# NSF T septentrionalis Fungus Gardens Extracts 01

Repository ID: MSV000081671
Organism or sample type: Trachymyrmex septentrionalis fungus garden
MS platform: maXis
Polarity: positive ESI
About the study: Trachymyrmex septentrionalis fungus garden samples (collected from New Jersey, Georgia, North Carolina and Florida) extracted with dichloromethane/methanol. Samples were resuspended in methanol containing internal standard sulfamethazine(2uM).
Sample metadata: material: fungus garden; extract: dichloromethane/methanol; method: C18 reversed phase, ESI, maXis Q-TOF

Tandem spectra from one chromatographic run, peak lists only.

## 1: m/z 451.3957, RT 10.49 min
M/Z: 451.395 449.381 448.359 343.338 259.242 315.305 311.197 403.414 399.398 205.198 191.185 401.413 233.220 206.202 259.207 300.287 221.224 303.313
intensity: 100 74 20 12 10 10 10 9 9 9 9 9 8 8 8 8 8 7

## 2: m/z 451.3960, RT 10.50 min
M/Z: 451.397 449.383 203.181 401.409 205.205 448.367 399.402 275.268 259.239 343.333 273.224 221.227 181.123 289.293 315.303 217.164 409.426 249.160
intensity: 100 83 10 10 9 7 7 7 6 6 6 6 6 6 6 6 5 5

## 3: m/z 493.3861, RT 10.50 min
M/Z: 493.382 381.260 269.132 491.438 490.432 382.264 490.402 396.354 212.202 187.052 211.146 288.276 427.360 256.263 278.196 248.110 432.385 393.301
intensity: 100 80 59 44 42 34 33 24 20 19 17 17 17 17 17 16 15 15

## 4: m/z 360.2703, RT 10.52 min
M/Z: 360.271 358.314 203.100 190.064 344.265 240.239 313.196 287.267 358.263 265.258
intensity: 100 27 6 5 5 4 4 3 3 2

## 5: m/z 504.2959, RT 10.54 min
M/Z: 167.995 502.448 338.259 189.165 502.414 245.224 334.168 267.267 501.429 414.378 175.149 437.372 276.068 463.492 230.187 167.928 251.049 169.990
intensity: 100 73 32 27 26 26 22 22 21 21 20 19 18 17 17 16 16 16

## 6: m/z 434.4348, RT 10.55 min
M/Z: 432.418 434.431 378.370 365.357 220.212 350.339 352.372 353.361 243.175 351.362 232.206 223.145 431.433 385.379 294.275 432.351 267.208 308.299
intensity: 100 89 51 32 30 30 30 29 29 28 26 25 25 23 22 22 21 21

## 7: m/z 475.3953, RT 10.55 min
M/Z: 475.395 473.380 284.294 472.364 368.380 367.374 366.375 217.195 285.302 205.190 167.998 425.426 231.205 181.107 207.161 225.174 302.300 359.275
intensity: 100 72 21 12 10 8 8 8 8 7 7 7 6 6 6 6 5 5

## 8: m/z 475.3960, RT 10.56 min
M/Z: 475.395 473.382 308.249 423.395 284.295 307.236 366.375 177.162 472.371 203.087 231.207 368.389 315.307 255.253 367.370 284.232 351.361 275.178
intensity: 100 71 10 9 9 8 7 7 7 6 6 6 5 5 4 4 4 4

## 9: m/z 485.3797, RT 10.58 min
M/Z: 485.379 245.133 320.250 483.361 482.434 483.401 369.398 275.178 483.472 254.243 207.111 225.174 310.308 293.231 413.370 198.135 310.835 286.925
intensity: 100 10 9 9 9 9 8 7 7 7 7 6 6 6 6 6 6 6

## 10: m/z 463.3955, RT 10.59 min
M/Z: 463.398 461.381 289.289 411.395 213.127 414.418 413.416 218.196 193.193 204.159 247.254 231.185 306.224 333.348 235.248 205.197 201.144 460.394
intensity: 100 50 12 12 7 7 6 6 5 5 5 5 5 4 4 4 4 4

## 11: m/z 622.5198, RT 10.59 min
M/Z: 308.294 309.298 257.230 362.345 205.136 287.139 364.361 182.156 540.029 589.554 258.232 590.554 499.406 205.157 458.327 259.240 619.449 251.242
intensity: 100 23 19 14 9 9 8 8 8 8 8 8 8 7 7 7 7 7

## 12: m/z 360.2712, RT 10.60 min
M/Z: 360.272 217.121 190.161 255.162 303.293 220.208 345.247
intensity: 100 2 2 2 1 1 1

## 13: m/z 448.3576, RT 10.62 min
M/Z: 448.356 399.396 446.457 219.210 445.438 198.088 301.285 345.348 191.181 184.138 168.002 341.250 446.364 373.389 316.302 398.401 446.294 168.995
intensity: 100 5 4 3 3 3 3 2 2 2 2 2 2 2 2 2 2 2

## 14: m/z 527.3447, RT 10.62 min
M/Z: 527.346 525.438 525.485 264.188 199.151 302.291 254.209 247.150 310.312 363.426 308.292 195.079 461.387 470.436 524.394 221.217 364.233 343.241
intensity: 100 17 6 6 6 5 5 5 5 5 5 4 4 4 4 4 4 4

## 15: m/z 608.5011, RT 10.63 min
M/Z: 308.299 310.312 326.306 495.262 309.300 327.288 377.342 324.289 367.333 362.342 210.834 552.329 184.172 173.136 605.535 606.456 197.136 187.145
intensity: 100 92 76 50 32 22 21 20 16 16 16 16 15 15 14 14 14 14

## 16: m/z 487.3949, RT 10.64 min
M/Z: 487.394 485.379 284.296 189.072 366.374 484.371 323.270 231.117 383.280 321.196 306.242 191.174 235.250 226.161 190.082 485.480 437.418 389.296
intensity: 100 63 19 12 11 10 10 8 7 7 6 6 6 6 6 6 6 5

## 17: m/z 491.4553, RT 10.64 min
M/Z: 366.371 284.295 367.377 489.415 285.301 488.398 489.299 286.302 201.127 175.156 412.262 189.167 203.142 315.301 400.352 278.217 361.208 439.425
intensity: 100 91 31 18 15 7 3 3 3 3 2 2 2 2 2 2 2 2

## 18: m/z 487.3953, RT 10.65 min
M/Z: 487.396 485.382 284.296 484.378 366.372 484.484 215.185 259.242 205.195 485.490 411.809 393.318 258.138 245.224 275.278 278.162 203.087 272.239
intensity: 100 46 29 11 11 8 8 7 6 6 6 5 5 5 5 5 5 5

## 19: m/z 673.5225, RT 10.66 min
M/Z: 337.233 265.178 177.091 193.120 338.239 425.322 497.380 339.245 167.992 178.086 577.342 352.321 215.049 201.167 617.489 615.505 215.070 191.104
intensity: 100 87 60 55 54 30 30 18 16 15 14 12 12 11 11 11 10 10

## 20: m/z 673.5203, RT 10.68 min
M/Z: 337.232 177.088 265.176 497.377 193.123 670.521 338.237 266.178 197.014 194.163 267.190 308.284 360.318 239.204 347.246 425.323 181.099 225.196
intensity: 100 74 22 21 19 18 16 15 13 12 11 11 11 11 11 11 10 10

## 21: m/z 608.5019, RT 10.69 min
M/Z: 326.302 308.295 310.313 173.140 327.307 311.317 395.390 324.290 255.210 184.165 606.448 257.226 593.366 453.212 309.289 562.469 250.046 362.338
intensity: 100 84 75 45 36 27 17 16 15 15 13 13 12 12 11 11 11 11

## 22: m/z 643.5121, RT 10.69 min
M/Z: 337.234 193.121 177.088 497.382 338.235 265.179 178.090 353.269 641.522 206.200 235.168 194.155 211.088 209.149 194.118 359.285 384.251 213.092
intensity: 100 77 72 58 57 35 28 27 19 19 17 17 17 16 15 15 15 15

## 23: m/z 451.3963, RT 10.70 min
M/Z: 451.396 449.380 401.418 247.244 438.313 261.260 322.250 179.188 381.171 308.142 296.245 404.321 289.292 275.263 254.197 400.397 215.186 207.218
intensity: 100 46 26 18 15 12 12 11 10 10 10 9 9 9 9 9 8 8

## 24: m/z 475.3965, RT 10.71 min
M/Z: 475.395 473.379 425.411 243.210 472.472 309.232 215.182 195.110 203.174 307.236 337.150 225.132 214.170 173.134 374.330 301.286 276.267 282.182
intensity: 100 49 21 16 9 8 8 8 8 7 7 7 6 6 6 6 6 6

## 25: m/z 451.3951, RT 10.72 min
M/Z: 451.399 449.382 401.407 205.195 203.149 402.420 329.321 288.285 191.182 247.237 352.348 219.212 342.303 198.102 225.156 400.400 349.250 274.285
intensity: 100 42 15 13 11 10 9 8 8 8 7 7 7 7 7 6 6 6

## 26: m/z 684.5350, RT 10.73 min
M/Z: 684.536 384.325 257.229 297.176 248.208 682.531 599.278 259.243 276.054 305.148 206.196 269.227 285.129 502.186 293.153 353.303 487.490 219.104
intensity: 100 27 9 9 7 7 6 6 6 5 5 5 5 5 5 4 4 4

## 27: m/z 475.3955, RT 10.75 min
M/Z: 475.395 473.378 219.211 195.122 314.289 298.157 455.426 251.060 350.336 223.152 271.207 426.413 245.136 231.207 427.427 203.185 329.328 473.294
intensity: 100 35 12 10 8 7 7 7 7 7 7 7 7 6 6 6 6 6

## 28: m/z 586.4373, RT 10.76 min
M/Z: 474.312 530.375 475.315 418.248 362.183 419.255 476.328 531.369 308.284 306.120 586.437 533.383 310.293 240.180 455.374 311.205 530.553 384.334
intensity: 100 32 27 13 12 11 7 6 6 5 5 4 4 4 3 3 3 3

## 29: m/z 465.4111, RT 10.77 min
M/Z: 463.398 465.409 414.420 287.268 363.365 396.422 219.216 415.434 271.096 222.132 331.342 340.266 225.046 297.256 256.218 368.386 189.132 205.199
intensity: 100 83 17 13 13 12 12 12 11 11 11 10 9 9 9 9 8 8

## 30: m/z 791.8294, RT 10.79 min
M/Z: 396.418 397.421 789.620 308.290 603.530 788.486 398.428 362.171 284.292 395.939 618.581 409.305 399.435 733.508 359.021 590.369 390.842 596.179
intensity: 100 38 29 6 5 5 4 3 2 2 2 2 2 2 2 2 2 2

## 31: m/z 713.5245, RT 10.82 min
M/Z: 227.103 422.457 197.099 201.170 265.119 209.092 547.362 319.163 324.188 269.220 291.138 229.187 623.112 278.187 584.316 227.184 441.308 451.183
intensity: 100 83 82 79 78 77 73 72 72 69 67 66 66 64 64 61 61 60

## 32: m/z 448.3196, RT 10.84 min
M/Z: 448.318 366.244 310.179 367.248 446.284 349.233 446.455 202.178 420.332 295.178 406.267 191.182 311.196 399.389 405.301 328.214 350.214 303.316
intensity: 100 21 19 10 8 8 8 7 7 6 6 6 6 6 6 6 5 5

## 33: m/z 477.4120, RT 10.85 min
M/Z: 475.397 477.407 425.415 474.386 219.208 189.167 343.156 215.121 341.313 231.176 211.160 207.214 249.180 291.302 368.381 427.430 177.163 247.239
intensity: 100 97 24 23 21 19 19 15 15 15 15 14 14 14 14 13 13 12

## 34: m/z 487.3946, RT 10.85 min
M/Z: 485.379 259.249 437.414 203.178 375.278 376.273 310.259 349.298 469.378 485.454 237.163 323.232 381.805 396.433 285.254 219.209 363.773 217.194
intensity: 100 58 39 36 35 32 32 30 29 29 28 28 25 25 24 23 23 22

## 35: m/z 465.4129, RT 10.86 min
M/Z: 465.414 463.397 462.403 245.192 462.367 233.224 329.255 396.417 206.193 382.412 259.243 277.292 291.299 331.344 381.330 341.367 169.992 179.169
intensity: 100 47 35 28 26 23 20 17 16 14 13 12 12 11 11 11 11 10

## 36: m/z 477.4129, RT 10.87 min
M/Z: 477.415 475.396 265.048 233.228 382.403 167.992 207.116 328.309 379.032 462.435 205.193 470.226 427.425 263.274 429.266 209.019 398.336 355.337
intensity: 100 81 14 12 10 10 9 9 9 9 9 9 9 9 9 8 8 8

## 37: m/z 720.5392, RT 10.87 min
M/Z: 720.539 608.415 496.291 548.390 452.306 593.375 372.245 281.194 718.542 233.109 232.130 609.404 502.381 705.485 206.156 703.476 281.109 603.536
intensity: 100 53 10 9 9 9 8 8 8 6 6 6 6 6 6 6 6 5

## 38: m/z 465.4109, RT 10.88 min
M/Z: 465.417 463.392 462.416 413.418 215.149 294.181 344.353 333.257 321.364 431.331 234.231 232.173 229.163 299.062 411.364 339.288 261.262 359.329
intensity: 100 39 26 19 18 15 15 15 13 12 12 11 10 9 9 9 9 9

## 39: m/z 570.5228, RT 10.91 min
M/Z: 500.486 310.312 306.279 501.478 312.322 404.335 552.526 403.313 236.233 363.233 523.427 215.044 223.151 382.356 568.488 405.359 446.286 302.241
intensity: 100 23 20 18 16 16 14 14 13 11 11 10 10 10 10 9 9 8

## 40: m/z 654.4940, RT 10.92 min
M/Z: 308.292 309.302 329.204 475.376 601.543 578.538 225.227 405.168 189.166 245.222 231.109 310.305 243.193 266.287 237.162 272.236 408.354 446.353
intensity: 100 25 19 16 15 15 14 14 14 14 13 13 11 11 10 10 10 10

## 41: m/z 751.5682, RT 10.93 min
M/Z: 709.378 711.380 710.381 691.479 692.488 733.542 712.388 231.193 748.540 203.186 749.559 709.647 539.434 445.263 239.178 565.353 467.432 248.144
intensity: 100 34 29 13 9 6 5 5 4 4 4 3 3 3 3 3 3 2

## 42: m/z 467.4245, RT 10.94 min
M/Z: 465.420 408.282 259.149 464.428 465.335 174.093 305.319 207.215 368.364 185.136 464.533 277.289 287.243 345.354 415.441 362.389 247.241 300.244
intensity: 100 44 30 29 29 28 27 26 25 25 25 24 23 23 23 23 21 20

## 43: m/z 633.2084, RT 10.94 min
M/Z: 466.222 354.103 396.150 340.085 633.201 467.224 463.247 177.161 355.124 223.066 246.145 229.175 630.438 352.330 335.309 245.138 187.109 205.086
intensity: 100 53 46 45 45 39 34 30 25 25 23 22 21 21 20 20 19 18

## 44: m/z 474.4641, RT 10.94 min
M/Z: 472.458 229.201 219.206 336.244 374.380 472.300 195.106 471.439 415.395 243.213 339.320 420.425 472.367 310.205 423.401 191.089 294.282 339.195
intensity: 100 62 58 53 50 50 48 48 46 45 41 40 40 40 39 39 38 38

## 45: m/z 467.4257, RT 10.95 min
M/Z: 465.412 467.428 464.426 233.224 464.337 288.177 382.335 191.183 189.137 319.331 418.448 416.430 265.280 257.228 233.175 465.371 435.363 438.366
intensity: 100 70 41 24 24 21 21 20 18 18 18 18 17 16 14 14 13 13

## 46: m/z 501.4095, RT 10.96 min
M/Z: 501.410 499.410 453.445 370.349 498.504 313.278 317.320 202.164 498.449 419.310 285.220 335.291 387.201 241.080 429.357 197.064 336.810 203.083
intensity: 100 59 22 17 17 16 16 15 15 15 14 14 13 13 13 12 11 10

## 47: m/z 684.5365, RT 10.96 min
M/Z: 239.056 669.406 384.331 565.353 670.417 465.209 591.354 684.530 295.112 382.312 319.245 669.445 257.062 221.040 309.079 557.281 251.239 383.156
intensity: 100 60 46 34 28 25 25 21 21 20 20 19 17 17 17 17 15 15

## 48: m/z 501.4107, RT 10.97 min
M/Z: 501.408 499.401 193.198 174.084 203.095 297.215 375.288 282.224 177.054 213.162 498.403 262.174 451.420 269.227 498.274 257.229 223.151 426.333
intensity: 100 53 36 24 24 21 21 19 18 18 17 17 17 16 16 15 15 14

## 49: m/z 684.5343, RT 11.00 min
M/Z: 384.325 385.329 259.241 241.069 260.246 313.130 195.064 669.405 221.045 670.402 203.179 197.081 302.253 239.054 223.060 386.331 247.207 285.219
intensity: 100 44 44 30 20 14 14 13 12 12 11 10 10 9 9 8 7 7

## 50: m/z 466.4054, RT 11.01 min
M/Z: 464.416 463.408 291.307 248.248 238.060 415.431 464.468 206.204 267.202 300.279 221.126 408.326 316.321 463.300 252.271 205.194 359.359 357.361
intensity: 100 91 51 45 44 43 40 37 35 35 32 32 31 31 29 27 25 24

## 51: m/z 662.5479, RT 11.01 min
M/Z: 380.350 362.345 364.356 363.345 365.351 173.132 369.308 280.227 257.221 387.326 380.446 444.349 660.530 215.178 380.260 211.154 245.225 497.397
intensity: 100 71 55 44 38 30 30 22 20 19 18 18 18 16 16 16 16 16

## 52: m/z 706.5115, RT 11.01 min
M/Z: 706.515 579.358 580.362 565.345 703.519 691.495 644.512 327.069 225.051 357.062 692.492 455.218 453.208 704.565 221.110 173.130 704.496 211.167
intensity: 100 47 29 20 17 16 13 12 12 11 10 10 9 9 9 9 9 9

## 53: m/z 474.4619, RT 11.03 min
M/Z: 472.446 471.473 251.241 362.332 348.227 224.206 422.341 175.120 275.282 421.376 472.358 175.147 471.368 375.372 427.432 309.251 315.116 201.071
intensity: 100 94 53 50 45 45 45 44 41 41 41 40 39 38 38 35 34 33

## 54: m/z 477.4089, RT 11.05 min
M/Z: 477.410 475.394 227.096 373.296 343.388 193.192 392.381 425.421 167.033 333.367 203.179 301.280 231.212 301.301 474.304 301.243 305.317 325.136
intensity: 100 30 16 15 14 14 14 14 13 13 12 12 12 11 11 11 11 11

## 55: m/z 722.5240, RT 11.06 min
M/Z: 705.501 579.356 706.498 283.264 284.264 580.368 707.501 255.230 312.330 453.212 718.569 439.214 608.415 581.370 565.436 241.191 227.197 328.081
intensity: 100 80 64 50 43 30 29 25 17 17 17 16 16 16 15 15 15 14

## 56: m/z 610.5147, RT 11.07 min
M/Z: 310.310 247.205 311.318 308.297 538.505 217.068 416.322 191.189 309.308 390.300 607.478 248.201 366.324 203.176 266.204 397.251 256.228 564.645
intensity: 100 14 11 8 6 5 5 4 4 3 3 3 3 3 3 3 3 3

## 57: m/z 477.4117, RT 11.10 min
M/Z: 477.413 459.212 345.353 427.427 189.127 347.279 475.466 205.200 423.364 229.202 277.287 429.445 221.020 395.354 310.243 317.328 221.227 299.062
intensity: 100 15 12 12 11 11 11 10 10 10 9 9 9 8 8 8 8 8

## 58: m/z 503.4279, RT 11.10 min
M/Z: 503.426 501.411 500.389 203.181 313.363 203.089 236.984 205.103 201.140 220.213 420.369 283.239 317.179 193.094 284.292 335.286 224.149 279.284
intensity: 100 54 42 20 18 17 17 16 15 15 15 15 15 14 13 12 12 12

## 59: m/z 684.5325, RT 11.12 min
M/Z: 384.323 579.351 259.242 308.295 257.233 580.366 681.527 682.521 386.338 241.067 431.138 309.293 385.346 557.274 182.089 327.120 240.068 680.478
intensity: 100 50 38 37 36 33 33 31 31 23 21 20 19 18 17 16 16 16

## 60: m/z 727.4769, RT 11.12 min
M/Z: 727.481 725.402 328.088 706.502 725.535 707.513 724.517 206.154 273.257 374.378 247.116 259.240 725.467 233.108 317.188 579.366 187.165 391.361
intensity: 100 9 9 8 8 8 8 7 7 7 7 7 7 7 7 6 6 6

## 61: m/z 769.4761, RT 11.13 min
M/Z: 769.480 313.145 706.501 480.338 734.450 280.235 467.458 322.116 424.271 707.492 337.210 246.126 355.116 501.413 475.250 575.498 384.334 249.118
intensity: 100 17 12 11 9 9 9 9 9 9 8 8 8 8 8 7 7 7

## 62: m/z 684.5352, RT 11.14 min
M/Z: 384.324 259.241 385.327 681.522 479.236 308.292 257.222 258.232 579.349 386.333 378.337 276.227 327.078 431.130 682.526 453.218 557.275 684.530
intensity: 100 25 21 6 5 5 5 4 4 3 3 3 3 3 3 3 3 2

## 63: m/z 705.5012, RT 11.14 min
M/Z: 579.357 453.217 705.493 327.079 580.366 454.219 703.506 385.329 362.337 406.305 405.143 268.968 325.219 431.077 355.072 308.296 648.309 325.277
intensity: 100 68 64 41 36 26 20 15 14 13 11 10 10 10 10 9 9 9

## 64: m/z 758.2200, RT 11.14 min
M/Z: 299.058 359.029 355.066 415.030 239.095 281.050 429.086 301.068 384.328 385.338 417.032 416.043 225.041 227.021 360.031 448.312 431.091 267.002
intensity: 100 59 42 39 36 29 27 21 16 15 14 14 14 13 12 12 11 11

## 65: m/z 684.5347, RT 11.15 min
M/Z: 384.325 385.329 259.241 308.299 558.288 453.217 557.286 431.142 681.518 684.529 479.236 386.332 257.227 309.300 260.248 189.159 605.375 258.226
intensity: 100 38 19 7 5 5 4 4 4 4 4 4 3 3 3 3 3 3

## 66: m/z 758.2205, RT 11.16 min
M/Z: 299.063 415.037 359.030 300.062 281.052 429.092 416.040 239.095 225.042 355.075 282.051 341.012 503.106 360.027 417.040 431.085 361.028 301.060
intensity: 100 61 48 46 43 36 33 31 29 25 24 21 20 19 19 18 16 14

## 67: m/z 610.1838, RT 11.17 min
M/Z: 355.069 239.094 299.060 285.009 310.309 357.069 356.073 300.063 267.001 281.051 418.996 400.987 344.977 221.085 420.997 415.038 287.006 326.963
intensity: 100 44 39 35 24 21 18 17 17 17 14 14 10 9 9 9 8 8

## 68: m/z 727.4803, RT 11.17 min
M/Z: 727.481 384.328 706.502 221.225 232.171 454.230 323.274 234.176 331.195 671.519 389.210 580.353 573.416 638.543 381.221 337.237 453.290 311.038
intensity: 100 13 12 8 7 7 7 7 7 7 7 7 6 6 6 6 6 6

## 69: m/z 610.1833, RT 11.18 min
M/Z: 355.068 285.009 239.097 356.070 299.061 418.994 400.984 281.052 267.001 300.062 357.068 310.307 286.010 221.083 240.093 344.980 420.993 416.037
intensity: 100 67 54 45 42 28 23 19 19 16 14 13 12 12 11 11 9 9

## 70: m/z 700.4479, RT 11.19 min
M/Z: 683.430 684.418 579.356 479.242 350.158 558.285 453.226 431.137 605.387 557.286 606.386 503.479 304.158 190.128 359.161 395.207 353.101 331.280
intensity: 100 61 43 41 36 34 30 19 19 17 16 15 15 14 13 13 12 11

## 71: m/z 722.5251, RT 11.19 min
M/Z: 580.359 706.507 705.498 579.363 453.221 328.098 343.206 317.229 327.071 173.130 361.233 455.230 501.354 656.515 206.159 206.118 377.208 636.391
intensity: 100 82 73 65 41 21 20 17 17 16 16 15 15 14 14 14 14 14

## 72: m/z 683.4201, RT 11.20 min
M/Z: 384.328 308.293 309.298 479.234 579.361 453.216 683.416 605.378 259.246 557.287 454.221 385.334 260.238 558.282 526.260 353.091 331.260 362.364
intensity: 100 68 45 42 35 35 34 29 23 17 14 14 11 11 11 11 10 10

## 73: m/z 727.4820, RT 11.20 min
M/Z: 727.485 355.342 725.791 455.319 384.318 725.441 723.678 319.166 438.409 294.233 707.485 361.179 455.229 683.415 347.224 579.355 316.248 645.358
intensity: 100 13 11 10 8 8 7 7 7 7 6 6 6 6 6 6 6 6

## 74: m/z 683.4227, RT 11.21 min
M/Z: 308.293 479.238 579.362 683.429 453.222 384.331 605.370 327.075 309.299 431.148 259.246 557.275 606.378 454.230 257.222 215.048 386.324 204.146
intensity: 100 90 65 64 56 46 41 34 28 23 23 18 18 16 15 15 15 14
